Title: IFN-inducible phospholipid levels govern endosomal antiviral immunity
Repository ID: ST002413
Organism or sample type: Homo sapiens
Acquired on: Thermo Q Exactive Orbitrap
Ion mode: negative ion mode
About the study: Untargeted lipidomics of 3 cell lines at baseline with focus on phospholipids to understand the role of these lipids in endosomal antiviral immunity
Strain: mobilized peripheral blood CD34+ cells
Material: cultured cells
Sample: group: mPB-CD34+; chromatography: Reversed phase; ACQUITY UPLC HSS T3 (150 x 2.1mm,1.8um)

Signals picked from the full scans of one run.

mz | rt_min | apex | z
879.5252 | 14.09 | 9.8e3 | -
723.4541 | 14.09 | 9.1e3 | -
900.5974 | 14.11 | 3.0e4 | -
889.5567 | 14.11 | 2.1e4 | -
903.5721 | 14.11 | 1.7e4 | -
451.4540 | 14.11 | 1.4e4 | -
794.5498 | 14.14 | 3.1e4 | -
238.9490 | 14.14 | 1.3e4 | -
858.6174 | 14.14 | 1.0e4 | -
888.5911 | 14.14 | 1.0e4 | -
332.2721 | 14.14 | 9.6e3 | -
179.0712 | 14.14 | 9.3e3 | -
906.5495 | 14.16 | 1.8e4 | 1
775.6011 | 14.16 | 1.6e4 | -
954.5712 | 14.16 | 1.5e4 | -
926.6154 | 14.16 | 1.3e4 | -
929.5888 | 14.16 | 1.1e4 | -
196.9944 | 14.16 | 9.6e3 | -
266.1524 | 14.16 | 9.4e3 | -
283.2294 | 14.16 | 9.3e3 | -
173.0818 | 14.16 | 9.1e3 | -
281.1079 | 14.18 | 2.7e4 | -
595.5448 | 14.18 | 2.4e4 | -
213.0158 | 14.18 | 1.4e4 | -
801.6080 | 14.18 | 1.2e4 | -
249.1541 | 14.18 | 1.1e4 | -
699.4435 | 14.18 | 9.5e3 | -
878.6696 | 14.21 | 2.9e4 | -
913.6031 | 14.21 | 2.6e4 | -
191.1078 | 14.21 | 1.2e4 | -
279.1647 | 14.21 | 1.0e4 | -
890.5587 | 14.21 | 9.8e3 | -
980.5855 | 14.21 | 9.3e3 | -
668.6235 | 14.23 | 3.2e4 | 1
268.0695 | 14.23 | 1.6e4 | -
901.6014 | 14.23 | 1.4e4 | -
211.0634 | 14.23 | 1.2e4 | -
877.5585 | 14.23 | 1.1e4 | -
224.9330 | 14.23 | 1.0e4 | -
862.5406 | 14.23 | 1.0e4 | -
536.1686 | 14.23 | 9.9e3 | -
756.4685 | 14.23 | 9.4e3 | -
151.0396 | 14.23 | 8.5e3 | -
685.6134 | 14.25 | 3.2e4 | 1
891.6836 | 14.25 | 2.3e4 | -
682.6385 | 14.25 | 1.7e4 | -
761.3855 | 14.25 | 9.5e3 | -
874.7110 | 14.25 | 9.4e3 | -
280.9843 | 14.25 | 8.8e3 | -
559.3105 | 14.25 | 8.8e3 | -
831.5605 | 14.25 | 8.5e3 | -
212.0060 | 14.28 | 2.5e4 | -
495.4443 | 14.28 | 1.7e4 | -
423.1634 | 14.28 | 1.3e4 | -
240.9256 | 14.28 | 7.7e3 | -
781.5726 | 14.30 | 2.9e4 | -
857.6136 | 14.30 | 2.5e4 | -
808.5071 | 14.32 | 1.1e4 | -
437.1094 | 14.32 | 1.1e4 | -
522.3250 | 14.32 | 1.0e4 | -
584.3573 | 14.32 | 8.5e3 | -
813.5458 | 14.35 | 3.1e4 | 1
722.4560 | 14.35 | 2.1e4 | -
860.5694 | 14.35 | 1.6e4 | -
850.5622 | 14.35 | 1.4e4 | -
853.5370 | 14.35 | 1.2e4 | -
896.6540 | 14.35 | 1.1e4 | -
342.2006 | 14.35 | 1.1e4 | -
607.3667 | 14.35 | 1.0e4 | -
219.9781 | 14.35 | 9.0e3 | -
214.1897 | 14.35 | 7.6e3 | -
341.1290 | 14.37 | 2.9e4 | -
298.9445 | 14.37 | 2.7e4 | -
793.5868 | 14.37 | 2.3e4 | -
979.6816 | 14.37 | 1.5e4 | -
831.6609 | 14.37 | 1.2e4 | -
900.5393 | 14.37 | 8.9e3 | -
339.2344 | 14.39 | 1.4e4 | -
893.6841 | 14.39 | 9.9e3 | -
183.0047 | 14.39 | 9.1e3 | -
873.6065 | 14.39 | 8.8e3 | -
870.6266 | 14.41 | 2.7e4 | 1
993.6968 | 14.41 | 9.6e3 | -
509.1564 | 14.41 | 8.6e3 | -
162.0335 | 14.41 | 7.5e3 | -
384.1782 | 14.44 | 1.9e4 | -
879.6684 | 14.44 | 1.8e4 | -
244.9864 | 14.44 | 1.1e4 | -
797.4045 | 14.44 | 9.5e3 | -
212.9795 | 14.46 | 2.1e4 | -
862.5658 | 14.46 | 2.0e4 | -
858.5689 | 14.46 | 1.1e4 | -
197.1548 | 14.46 | 9.3e3 | -
417.1836 | 14.46 | 7.8e3 | -
879.5563 | 14.48 | 1.7e4 | 1
797.5965 | 14.48 | 1.3e4 | -
938.7071 | 14.48 | 1.1e4 | -
266.1525 | 14.48 | 9.8e3 | -
405.2253 | 14.48 | 8.1e3 | -
394.1766 | 14.51 | 2.8e4 | -
843.6544 | 14.51 | 2.7e4 | -
723.5820 | 14.51 | 2.1e4 | -
412.1220 | 14.51 | 1.5e4 | -
876.5814 | 14.51 | 1.4e4 | -
373.0123 | 14.51 | 8.8e3 | -
197.0205 | 14.51 | 8.2e3 | -
730.5430 | 14.53 | 1.8e4 | -
857.5683 | 14.53 | 1.5e4 | -
478.1518 | 14.53 | 1.3e4 | -
365.1419 | 14.55 | 3.5e4 | -
492.1677 | 14.55 | 1.3e4 | -
230.9869 | 14.55 | 1.3e4 | -
994.6999 | 14.55 | 8.2e3 | -
350.1966 | 14.55 | 8.1e3 | -
197.1185 | 14.55 | 7.9e3 | -
431.1985 | 14.55 | 7.5e3 | -
737.5978 | 14.58 | 2.1e4 | -
325.1661 | 14.58 | 8.7e3 | -
426.9841 | 14.58 | 8.1e3 | -
895.6622 | 14.60 | 1.7e4 | -
896.6442 | 14.60 | 1.2e4 | -
347.9554 | 14.60 | 1.1e4 | -
224.9331 | 14.60 | 8.7e3 | -
385.1736 | 14.60 | 7.8e3 | -
238.9329 | 14.62 | 1.1e4 | -
228.9515 | 14.62 | 1.0e4 | -
474.3401 | 14.62 | 8.3e3 | -
161.8853 | 14.62 | 7.7e3 | -
235.9317 | 14.62 | 6.9e3 | -
522.3251 | 14.65 | 1.1e4 | -
240.9257 | 14.65 | 7.6e3 | -
174.8287 | 14.67 | 1.6e4 | -
835.6204 | 14.67 | 1.3e4 | -
371.1258 | 14.67 | 9.9e3 | -
515.3919 | 14.67 | 9.2e3 | -
438.9403 | 14.67 | 7.5e3 | -
844.6559 | 14.69 | 1.8e4 | 1
355.1134 | 14.69 | 1.1e4 | -
922.6591 | 14.69 | 1.1e4 | -
920.6075 | 14.69 | 1.0e4 | -
997.6782 | 14.69 | 7.9e3 | -
934.6589 | 14.72 | 1.3e4 | -
762.4777 | 14.74 | 9.3e3 | -
465.1290 | 14.74 | 9.2e3 | -
908.6435 | 14.76 | 1.7e4 | 1
279.9676 | 14.76 | 1.3e4 | -
204.9249 | 14.76 | 1.1e4 | -
223.9353 | 14.76 | 1.1e4 | -
408.1920 | 14.79 | 2.5e4 | -
215.0518 | 14.79 | 1.9e4 | -
737.5978 | 14.79 | 1.3e4 | -
440.1535 | 14.79 | 7.9e3 | -
374.8814 | 14.79 | 7.7e3 | -
311.1889 | 14.79 | 7.3e3 | -
325.1520 | 14.79 | 6.3e3 | -
782.5723 | 14.81 | 1.3e4 | -
150.0668 | 14.81 | 9.4e3 | -
153.1029 | 14.81 | 9.4e3 | -
559.3103 | 14.81 | 8.7e3 | -
937.7067 | 14.83 | 2.3e4 | -
1365.9814 | 14.83 | 1.5e4 | -
237.9511 | 14.83 | 1.3e4 | -
473.3083 | 14.83 | 1.1e4 | -
509.1559 | 14.83 | 7.7e3 | -
422.0818 | 14.83 | 7.2e3 | -
894.6589 | 14.86 | 2.4e4 | -
726.5479 | 14.86 | 2.4e4 | 1
248.0810 | 14.86 | 8.4e3 | -
151.0120 | 14.86 | 8.4e3 | -
296.2246 | 14.86 | 7.2e3 | -
353.2019 | 14.88 | 1.0e4 | -
160.0724 | 14.88 | 9.7e3 | -
511.1851 | 14.88 | 9.2e3 | -
840.6161 | 14.88 | 8.6e3 | -
556.2260 | 14.88 | 8.0e3 | -
933.7302 | 14.90 | 2.5e4 | -
174.8286 | 14.90 | 1.4e4 | -
713.5609 | 14.90 | 1.3e4 | -
1305.9588 | 14.90 | 1.2e4 | -
937.6351 | 14.90 | 1.2e4 | -
495.1412 | 14.90 | 1.2e4 | -
426.1379 | 14.90 | 1.0e4 | -
196.0254 | 14.90 | 9.9e3 | -
520.3538 | 14.90 | 9.8e3 | -
173.0818 | 14.90 | 8.2e3 | -
214.1898 | 14.90 | 8.0e3 | -
519.3931 | 14.90 | 7.9e3 | -
289.0885 | 14.90 | 6.7e3 | -
935.7324 | 14.92 | 1.0e4 | -
193.8396 | 14.92 | 8.2e3 | -
756.4679 | 14.92 | 8.0e3 | -
448.1393 | 14.92 | 7.1e3 | -
385.1416 | 14.92 | 6.8e3 | -
162.9395 | 14.94 | 1.2e4 | -
197.9634 | 14.94 | 1.0e4 | -
520.1551 | 14.94 | 9.9e3 | -
607.3668 | 14.94 | 9.3e3 | -
405.2252 | 14.94 | 8.6e3 | -
244.9662 | 14.94 | 7.5e3 | -
936.7038 | 14.97 | 2.8e4 | -
